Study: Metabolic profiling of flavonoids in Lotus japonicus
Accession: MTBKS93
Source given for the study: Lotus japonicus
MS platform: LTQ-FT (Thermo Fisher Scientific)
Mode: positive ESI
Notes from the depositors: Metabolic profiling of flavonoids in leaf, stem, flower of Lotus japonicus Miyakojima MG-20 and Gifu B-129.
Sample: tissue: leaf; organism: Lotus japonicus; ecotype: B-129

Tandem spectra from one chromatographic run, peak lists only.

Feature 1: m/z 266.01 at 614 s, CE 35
MZ;Int.
249.09;100

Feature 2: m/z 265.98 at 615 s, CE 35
MZ;Int.
249.02;100

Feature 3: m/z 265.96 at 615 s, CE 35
MZ;Int.
249.07;100

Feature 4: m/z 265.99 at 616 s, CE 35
MZ;Int.
248.99;100

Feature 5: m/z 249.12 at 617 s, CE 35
MZ;Int.
172.98;100
114.98;31
117.04;11
174.08;7
175.02;6
101.08;6
231.04;5
230.34;2

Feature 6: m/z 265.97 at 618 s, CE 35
MZ;Int.
249.04;100

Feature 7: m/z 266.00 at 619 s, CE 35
MZ;Int.
249.06;100

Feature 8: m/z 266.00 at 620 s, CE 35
MZ;Int.
249.05;100

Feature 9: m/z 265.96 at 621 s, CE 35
MZ;Int.
248.99;100

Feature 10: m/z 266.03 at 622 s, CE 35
MZ;Int.
249.08;100

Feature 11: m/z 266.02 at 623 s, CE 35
MZ;Int.
249.06;100

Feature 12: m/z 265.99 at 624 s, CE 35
MZ;Int.
249.05;100

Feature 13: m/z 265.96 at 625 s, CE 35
MZ;Int.
249.03;100

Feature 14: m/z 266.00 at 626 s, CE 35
MZ;Int.
249.06;100

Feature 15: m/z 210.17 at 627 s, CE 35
MZ;Int.
192.91;100
175.00;8
193.89;6

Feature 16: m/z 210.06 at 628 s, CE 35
MZ;Int.
192.93;100
174.96;8
194.06;4

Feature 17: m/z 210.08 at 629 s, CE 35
MZ;Int.
192.91;100
174.95;8
194.01;5

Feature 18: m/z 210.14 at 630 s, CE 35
MZ;Int.
192.89;100
174.97;8
194.00;5

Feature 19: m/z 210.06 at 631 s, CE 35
MZ;Int.
192.92;100
174.99;7
193.88;5

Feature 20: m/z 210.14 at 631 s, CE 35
MZ;Int.
192.87;100
175.05;8
194.01;5

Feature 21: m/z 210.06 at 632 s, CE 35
MZ;Int.
192.95;100
174.92;6
193.91;5

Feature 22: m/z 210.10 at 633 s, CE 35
MZ;Int.
192.90;100
174.97;7
193.91;5

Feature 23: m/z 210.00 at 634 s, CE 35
MZ;Int.
192.94;100
174.91;7
193.98;5

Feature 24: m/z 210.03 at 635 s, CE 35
MZ;Int.
192.96;100
175.06;8
194.07;4

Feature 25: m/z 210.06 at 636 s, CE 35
MZ;Int.
192.91;100
174.95;8
193.97;4

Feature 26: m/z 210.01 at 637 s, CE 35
MZ;Int.
192.91;100
174.97;8
193.98;5

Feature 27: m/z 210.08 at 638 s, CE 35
MZ;Int.
192.90;100
175.06;7
193.99;6

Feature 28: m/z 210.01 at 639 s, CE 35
MZ;Int.
192.93;100
174.91;8
194.00;5

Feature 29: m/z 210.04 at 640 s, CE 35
MZ;Int.
192.92;100
175.00;7
194.00;5

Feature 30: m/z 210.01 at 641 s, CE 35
MZ;Int.
192.89;100
175.00;7
193.99;5
